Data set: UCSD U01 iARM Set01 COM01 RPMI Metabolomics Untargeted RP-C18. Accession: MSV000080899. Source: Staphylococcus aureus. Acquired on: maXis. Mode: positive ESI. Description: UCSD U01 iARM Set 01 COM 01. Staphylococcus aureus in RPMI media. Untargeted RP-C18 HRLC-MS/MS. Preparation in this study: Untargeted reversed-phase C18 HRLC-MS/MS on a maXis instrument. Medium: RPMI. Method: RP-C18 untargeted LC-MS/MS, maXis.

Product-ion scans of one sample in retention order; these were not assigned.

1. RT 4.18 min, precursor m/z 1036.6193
199.116; 0.07
227.110; 0.21
229.126; 0.07
229.163; 0.06
230.124; 0.04
245.124; 0.06
247.137; 0.05
326.182; 0.04
342.189; 0.08
344.192; 1.00
345.194; 0.18
346.197; 0.04
454.243; 0.05
455.277; 0.10
472.251; 0.08
472.301; 0.05
555.339; 0.03
583.336; 0.28
584.339; 0.10
585.340; 0.04
638.362; 0.03
682.403; 0.03
751.450; 0.07
926.517; 0.30
927.520; 0.15
928.526; 0.05
1032.627; 0.03

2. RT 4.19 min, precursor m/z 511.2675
70.073; 0.10
84.052; 0.07
86.104; 0.14
105.042; 0.07
110.078; 0.12
116.080; 0.09
120.088; 0.09
130.074; 0.08
183.158; 0.09
211.155; 0.07
217.140; 0.13
227.125; 1.00
228.128; 0.11
229.163; 0.31
245.126; 0.21
250.068; 0.12
255.123; 0.76
256.124; 0.16
267.097; 0.37
268.081; 0.45
268.119; 0.10
283.118; 0.14
284.134; 0.06
335.159; 0.49
336.167; 0.10
342.191; 0.10
358.228; 0.07
455.278; 0.07

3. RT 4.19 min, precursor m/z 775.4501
70.074; 0.18
169.140; 0.48
197.137; 0.22
199.115; 0.21
227.109; 0.36
229.127; 0.18
229.163; 0.42
244.137; 0.16
245.123; 0.26
296.112; 0.43
310.149; 0.31
324.108; 0.63
342.192; 0.20
344.191; 1.00
345.195; 0.21
381.223; 0.37
409.220; 0.87
410.221; 0.23
453.154; 0.14
455.277; 0.24
472.304; 0.15
480.291; 0.23
508.289; 0.73
509.293; 0.25
540.188; 0.15
583.337; 0.89
584.340; 0.33
607.356; 0.24

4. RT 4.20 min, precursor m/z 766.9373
70.074; 0.20
169.142; 0.55
197.136; 0.16
199.116; 0.25
227.111; 0.46
229.126; 0.20
229.162; 0.30
245.124; 0.60
292.137; 0.18
296.203; 0.14
310.148; 0.41
342.190; 0.32
344.192; 1.00
345.195; 0.18
381.223; 0.53
382.224; 0.14
409.218; 0.99
410.221; 0.27
427.282; 0.15
455.276; 0.37
472.304; 0.14
480.290; 0.22
508.288; 0.75
509.289; 0.28
555.341; 0.15
583.336; 0.87
584.338; 0.38
607.355; 0.18

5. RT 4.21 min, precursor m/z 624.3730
229.163; 0.05
478.000; 0.04
540.018; 0.11
558.028; 0.03
622.042; 1.00

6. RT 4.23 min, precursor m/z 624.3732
229.163; 0.03
478.001; 0.04
540.018; 0.10
558.030; 0.04
622.042; 1.00

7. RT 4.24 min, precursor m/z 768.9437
70.072; 0.17
120.088; 0.21
169.141; 0.36
197.137; 0.25
199.115; 0.21
211.152; 0.21
215.148; 0.19
217.140; 0.18
227.111; 0.32
229.128; 0.19
229.163; 0.68
244.137; 0.20
245.123; 0.83
246.125; 0.17
310.150; 0.24
342.192; 0.24
344.191; 1.00
381.223; 0.33
409.220; 0.74
410.221; 0.19
427.283; 0.18
455.279; 0.32
472.299; 0.17
508.287; 0.72
509.290; 0.18
583.334; 0.73
584.338; 0.29
607.357; 0.19

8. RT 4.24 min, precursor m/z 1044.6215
199.117; 0.09
211.153; 0.07
227.112; 0.17
229.163; 0.32
230.122; 0.10
244.138; 0.14
245.121; 1.00
246.125; 0.12
247.134; 0.07
326.221; 0.11
342.191; 0.16
344.192; 0.93
345.194; 0.15
360.204; 0.09
455.276; 0.12
472.251; 0.08
472.301; 0.08
555.344; 0.10
583.337; 0.53
584.339; 0.15
638.368; 0.14
751.446; 0.07
827.449; 0.33
828.450; 0.15
926.518; 0.28
927.521; 0.15
1032.630; 0.09
1033.623; 0.08

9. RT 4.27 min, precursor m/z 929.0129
183.157; 0.07
197.136; 0.07
199.116; 0.15
215.149; 0.09
217.139; 0.08
227.111; 0.33
229.128; 0.08
229.162; 0.49
230.121; 0.20
244.138; 0.19
245.124; 0.29
326.217; 0.41
327.220; 0.10
342.192; 0.10
344.190; 1.00
345.197; 0.18
360.201; 0.11
383.239; 0.10
439.303; 0.10
443.283; 0.07
455.274; 0.11
472.248; 0.08
489.244; 0.08
583.333; 0.36
584.341; 0.08
585.345; 0.07
638.365; 0.07
926.509; 0.13

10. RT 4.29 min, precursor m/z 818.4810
70.074; 0.08
86.105; 0.09
120.088; 0.09
155.089; 0.09
183.158; 0.12
199.117; 0.21
211.151; 0.16
215.146; 0.11
227.110; 0.38
229.125; 0.10
229.164; 0.31
244.136; 0.10
245.123; 0.18
247.136; 0.10
310.224; 0.11
326.184; 0.08
342.192; 0.10
344.192; 1.00
345.194; 0.18
360.204; 0.11
409.295; 0.07
437.214; 0.08
455.275; 0.14
583.335; 0.24
584.341; 0.12
611.367; 0.13
710.437; 0.25
711.438; 0.14

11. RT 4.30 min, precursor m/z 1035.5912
70.073; 0.07
227.110; 0.11
229.163; 0.13
230.123; 0.07
244.139; 0.07
245.122; 1.00
246.124; 0.11
308.205; 0.09
342.191; 0.09
344.192; 0.43
345.193; 0.10
355.170; 0.08
373.182; 0.10
409.255; 0.08
455.277; 0.15
537.317; 0.08
583.337; 0.50
584.339; 0.16
585.336; 0.07
638.364; 0.23
639.367; 0.09
827.447; 0.33
828.453; 0.19
848.467; 0.10
926.515; 0.13
927.524; 0.09
1032.627; 0.20
1033.639; 0.11

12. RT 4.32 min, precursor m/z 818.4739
70.075; 0.16
116.078; 0.15
183.156; 0.28
197.135; 0.17
199.115; 0.23
211.151; 0.34
215.148; 0.19
217.143; 0.15
226.126; 0.13
227.111; 0.53
229.123; 0.18
229.161; 0.80
230.123; 0.21
244.140; 0.15
245.122; 0.28
310.223; 0.25
326.219; 0.15
342.188; 0.15
344.192; 1.00
345.192; 0.26
360.201; 0.17
399.215; 0.16
437.214; 0.15
455.272; 0.22
583.338; 0.35
584.341; 0.21
710.441; 0.20
711.442; 0.14

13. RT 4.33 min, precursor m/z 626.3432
183.157; 0.13
211.152; 0.10
229.162; 0.20
273.144; 0.18
274.148; 0.04
301.138; 0.14
326.215; 0.04
398.190; 0.04
541.023; 0.09
559.031; 0.04
622.042; 0.05
623.044; 1.00
624.046; 0.23

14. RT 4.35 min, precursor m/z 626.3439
70.074; 0.04
183.156; 0.08
211.153; 0.07
229.162; 0.25
273.143; 0.13
274.146; 0.03
282.152; 0.06
301.139; 0.08
479.004; 0.03
541.019; 0.08
559.027; 0.04
622.036; 0.05
623.043; 1.00
624.044; 0.24

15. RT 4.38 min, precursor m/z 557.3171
70.073; 0.20
84.051; 0.10
110.078; 0.09
120.087; 0.16
129.108; 0.07
136.083; 0.15
140.150; 0.12
160.122; 0.26
183.157; 0.09
195.118; 0.11
203.110; 0.10
204.148; 0.13
209.100; 0.08
217.137; 0.12
227.110; 0.08
229.163; 0.23
245.123; 1.00
246.127; 0.13
259.192; 0.27
263.150; 0.26
287.185; 0.19
303.215; 0.14
314.198; 0.08
342.190; 0.28
360.198; 0.12
427.279; 0.13
455.280; 0.20
456.280; 0.09

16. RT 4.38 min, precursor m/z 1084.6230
199.115; 0.08
227.109; 0.18
229.124; 0.08
229.163; 0.08
245.121; 0.07
247.138; 0.07
308.205; 0.07
342.188; 0.06
344.191; 1.00
345.194; 0.21
409.253; 0.12
455.277; 0.10
472.251; 0.08
472.298; 0.07
519.305; 0.08
537.313; 0.08
583.335; 0.38
584.339; 0.16
585.334; 0.06
638.364; 0.20
639.367; 0.10
848.467; 0.12
926.516; 0.42
927.520; 0.20
928.520; 0.07
933.556; 0.07
1032.629; 0.17
1033.640; 0.09

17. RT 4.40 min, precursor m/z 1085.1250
199.115; 0.08
227.111; 0.25
229.163; 0.10
230.121; 0.06
245.122; 0.08
308.206; 0.06
342.190; 0.07
344.190; 1.00
345.193; 0.21
409.255; 0.09
454.238; 0.07
455.271; 0.08
472.247; 0.07
519.301; 0.06
537.312; 0.10
583.339; 0.39
584.336; 0.13
585.337; 0.05
594.332; 0.06
620.351; 0.06
638.364; 0.25
848.467; 0.09
926.514; 0.39
927.516; 0.17
928.518; 0.06
1032.626; 0.23
1033.632; 0.09
1083.571; 0.28

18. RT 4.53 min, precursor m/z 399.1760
110.079; 0.03
167.067; 0.11
185.077; 0.33
186.079; 0.07
195.064; 0.06
213.072; 0.23
214.078; 0.03
248.125; 0.14
249.113; 0.04
266.136; 1.00
267.139; 0.20

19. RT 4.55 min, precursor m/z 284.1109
140.058; 0.06
167.068; 0.56
185.078; 1.00
186.084; 0.09
195.063; 0.05
213.074; 0.20
238.105; 0.22

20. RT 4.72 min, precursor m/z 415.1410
143.056; 0.05
171.051; 0.84
172.055; 0.12
181.071; 0.13
182.070; 0.05
199.082; 1.00
200.086; 0.15
228.073; 0.04
239.127; 0.06
256.104; 0.13

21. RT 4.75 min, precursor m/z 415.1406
143.056; 0.04
171.051; 1.00
171.089; 0.03
172.054; 0.12
181.071; 0.11
182.069; 0.05
199.083; 0.92
200.085; 0.15
239.124; 0.07
256.105; 0.18
257.109; 0.04

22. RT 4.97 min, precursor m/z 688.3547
70.074; 0.08
116.078; 0.18
183.157; 0.64
184.159; 0.08
211.151; 0.52
212.152; 0.16
229.163; 0.18
231.122; 0.03
243.142; 0.06
250.063; 0.06
251.071; 0.04
268.080; 0.30
269.079; 0.06
326.215; 0.35
327.219; 0.07
335.157; 1.00
336.160; 0.26
363.153; 0.77
364.160; 0.16
365.158; 0.05
460.203; 0.22
461.216; 0.03
573.297; 0.05

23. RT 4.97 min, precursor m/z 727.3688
70.072; 0.03
116.078; 0.13
183.157; 0.27
211.151; 0.38
212.155; 0.06
229.165; 0.08
307.090; 0.08
326.215; 0.19
327.216; 0.06
374.169; 1.00
375.172; 0.21
376.172; 0.04
402.164; 0.49
403.165; 0.09
499.219; 0.10
500.206; 0.04

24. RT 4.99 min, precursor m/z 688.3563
70.073; 0.07
116.077; 0.08
183.156; 0.62
184.158; 0.07
211.151; 0.52
212.156; 0.05
229.163; 0.12
230.121; 0.03
250.068; 0.04
268.079; 0.28
269.083; 0.06
326.215; 0.19
327.215; 0.04
335.158; 1.00
336.162; 0.22
363.153; 0.52
364.156; 0.10
460.209; 0.08
461.205; 0.03
573.292; 0.06

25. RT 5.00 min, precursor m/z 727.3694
70.072; 0.04
116.080; 0.07
183.156; 0.39
184.162; 0.04
211.150; 0.35
212.157; 0.09
244.175; 0.05
307.087; 0.07
326.214; 0.18
327.217; 0.05
374.168; 1.00
375.172; 0.25
376.177; 0.06
402.164; 0.56
403.166; 0.16
404.175; 0.04
499.216; 0.17
500.212; 0.05
613.318; 0.04

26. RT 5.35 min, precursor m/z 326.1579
167.066; 0.29
168.073; 0.04
185.078; 1.00
186.081; 0.09
194.075; 0.06
195.062; 0.06
213.072; 0.21
214.076; 0.03
280.152; 0.39
281.153; 0.04

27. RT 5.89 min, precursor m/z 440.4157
102.098; 0.16
123.124; 0.07
283.269; 0.62
284.273; 0.13
300.297; 0.17
340.326; 1.00
341.330; 0.30
342.336; 0.05
440.417; 0.56

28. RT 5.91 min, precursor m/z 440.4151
81.078; 0.04
85.071; 0.08
102.098; 0.17
123.123; 0.05
283.268; 0.73
284.274; 0.18
300.295; 0.19
301.298; 0.06
340.327; 1.00
341.331; 0.29
342.334; 0.04
440.416; 0.57

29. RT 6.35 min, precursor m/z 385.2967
215.143; 0.05
385.298; 1.00

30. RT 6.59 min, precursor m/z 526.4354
89.066; 0.65
90.070; 0.05
131.076; 0.06
133.092; 1.00
177.117; 0.32
178.119; 0.06
221.145; 0.07
229.158; 0.05
239.154; 0.09
244.133; 0.05
283.179; 0.12
327.207; 0.41
328.211; 0.12

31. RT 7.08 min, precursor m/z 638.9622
117.096; 1.00
175.136; 0.98
186.124; 0.39
371.251; 0.47
389.253; 0.39

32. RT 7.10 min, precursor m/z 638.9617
117.097; 1.00
175.137; 0.39
233.180; 0.40
291.222; 0.20
331.213; 0.19
389.248; 0.22

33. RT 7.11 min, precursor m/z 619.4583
287.948; 0.03
289.947; 0.04
291.942; 0.04
329.960; 0.04
331.958; 0.07
333.951; 0.04
349.969; 0.04
351.963; 0.07
353.956; 0.04
373.968; 0.04
393.974; 0.20
413.980; 0.12
415.977; 0.14
455.990; 0.16
457.987; 0.04
475.997; 0.21
477.991; 0.37
478.988; 0.03
540.008; 1.00
541.011; 0.08
558.020; 0.35
559.014; 0.03

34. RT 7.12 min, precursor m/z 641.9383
117.096; 0.10
157.109; 0.04
175.138; 0.07
331.218; 0.04
389.253; 0.03
447.287; 0.03
563.379; 0.03
621.423; 0.03
641.941; 1.00

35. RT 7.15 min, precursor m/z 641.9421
117.098; 0.18
640.431; 0.11
641.940; 1.00

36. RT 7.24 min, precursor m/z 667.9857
117.095; 1.00
175.137; 0.42
176.144; 0.26
186.128; 0.33
229.160; 0.34
233.179; 0.31

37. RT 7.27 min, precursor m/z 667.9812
117.096; 1.00
118.099; 0.14
175.138; 0.35
233.176; 0.18
331.220; 0.15
349.264; 0.15
371.249; 0.13
447.295; 0.15
563.390; 0.14

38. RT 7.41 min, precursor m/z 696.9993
117.098; 1.00
175.139; 0.78
233.176; 0.42
291.211; 0.31
389.251; 0.28

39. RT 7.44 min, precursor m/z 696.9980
87.050; 0.16
99.087; 0.20
115.080; 0.17
117.096; 1.00
157.108; 0.20
157.126; 0.19
175.135; 0.96
233.178; 0.44
292.227; 0.18
313.199; 0.19
371.237; 0.17
389.257; 0.21
429.293; 0.22

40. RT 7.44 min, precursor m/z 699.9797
117.096; 0.09
157.105; 0.02
175.138; 0.06
176.142; 0.02
186.130; 0.03
215.147; 0.02
233.178; 0.06
291.220; 0.03
313.199; 0.02
447.300; 0.02
563.371; 0.02
698.459; 0.03
699.982; 1.00

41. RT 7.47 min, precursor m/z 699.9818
117.095; 0.12
157.110; 0.02
175.137; 0.06
233.176; 0.02
313.205; 0.02
389.251; 0.03
505.338; 0.02
698.471; 0.06
699.981; 1.00

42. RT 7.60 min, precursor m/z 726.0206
59.059; 0.11
115.082; 0.16
117.097; 1.00
118.100; 0.10
175.137; 0.58
176.141; 0.15
186.128; 0.22
233.177; 0.46
313.205; 0.12
389.251; 0.18
487.326; 0.10
551.510; 0.12
552.506; 0.13
621.422; 0.11

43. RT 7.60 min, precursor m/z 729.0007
117.096; 0.08
157.108; 0.01
175.138; 0.08
195.005; 0.02
215.149; 0.02
233.179; 0.05
244.173; 0.01
255.160; 0.02
291.220; 0.02
313.197; 0.02
331.210; 0.02
389.251; 0.03
447.298; 0.02
685.435; 0.01
727.477; 0.04
729.002; 1.00

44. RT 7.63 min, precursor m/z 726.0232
81.037; 0.12
115.082; 0.14
117.097; 1.00
157.107; 0.15
175.138; 0.74
176.140; 0.12
186.129; 0.33
233.178; 0.46
291.225; 0.25
313.199; 0.23
389.255; 0.24
447.292; 0.19
448.298; 0.13
505.329; 0.12
551.515; 0.21

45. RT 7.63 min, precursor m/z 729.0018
117.096; 0.08
118.098; 0.02
157.127; 0.02
175.136; 0.08
186.130; 0.02
215.149; 0.02
233.178; 0.02
255.165; 0.01
291.218; 0.02
313.198; 0.02
331.215; 0.01
371.243; 0.02
389.251; 0.01
429.276; 0.01
505.346; 0.02
545.373; 0.02
679.467; 0.01
725.802; 0.01
727.493; 0.06
729.002; 1.00

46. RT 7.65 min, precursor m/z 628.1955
73.053; 0.10
91.063; 0.06
149.050; 0.07
167.060; 0.09
223.067; 0.59
224.068; 0.14
225.046; 0.33
226.047; 0.07
267.002; 0.08
281.054; 0.11
285.012; 0.45
286.013; 0.13
297.086; 0.09
299.064; 0.68
300.066; 0.16
301.063; 0.09
303.023; 0.05
341.021; 0.06
355.073; 1.00
356.073; 0.37
357.070; 0.20
359.032; 0.28
360.030; 0.09
371.103; 0.22
372.104; 0.10
373.089; 0.05
429.090; 0.10
430.090; 0.05

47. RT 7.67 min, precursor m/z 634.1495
73.053; 0.21
169.061; 0.15
223.068; 0.41
224.068; 0.30
225.059; 0.57
226.046; 0.27
227.044; 0.35
285.014; 0.31
286.015; 0.13
287.011; 0.36
288.009; 0.34
299.066; 0.36
300.064; 0.31
301.063; 0.58
302.061; 0.33
355.074; 0.32
356.074; 0.71
357.072; 0.93
358.073; 0.67
359.025; 0.15
359.071; 0.42
360.033; 0.22
361.027; 0.37
362.025; 0.12
372.107; 0.16
374.096; 0.20
375.103; 0.11
634.146; 1.00

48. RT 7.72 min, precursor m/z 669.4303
87.050; 0.16
227.136; 0.04
359.207; 0.04
440.254; 0.04
646.939; 0.04
649.401; 0.04
667.800; 0.04
669.432; 1.00

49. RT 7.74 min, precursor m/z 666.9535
87.050; 1.00
115.079; 0.52
475.283; 0.48
646.432; 0.50
665.420; 0.49

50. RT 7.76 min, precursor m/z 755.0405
99.088; 0.22
117.096; 1.00
118.098; 0.15
157.129; 0.18
175.136; 0.84
186.132; 0.29
215.145; 0.16
233.181; 0.41
255.162; 0.19
313.204; 0.19
371.242; 0.16
389.259; 0.22
487.323; 0.17
751.492; 0.17

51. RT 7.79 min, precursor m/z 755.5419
81.038; 0.08
115.079; 0.13
117.097; 1.00
157.109; 0.09
157.129; 0.09
175.137; 0.59
186.128; 0.13
215.150; 0.13
233.179; 0.28
255.158; 0.07
291.219; 0.13
313.202; 0.07
344.184; 0.11
371.246; 0.11
389.250; 0.11
429.287; 0.08
505.336; 0.11
546.364; 0.06
588.299; 0.11
621.423; 0.07
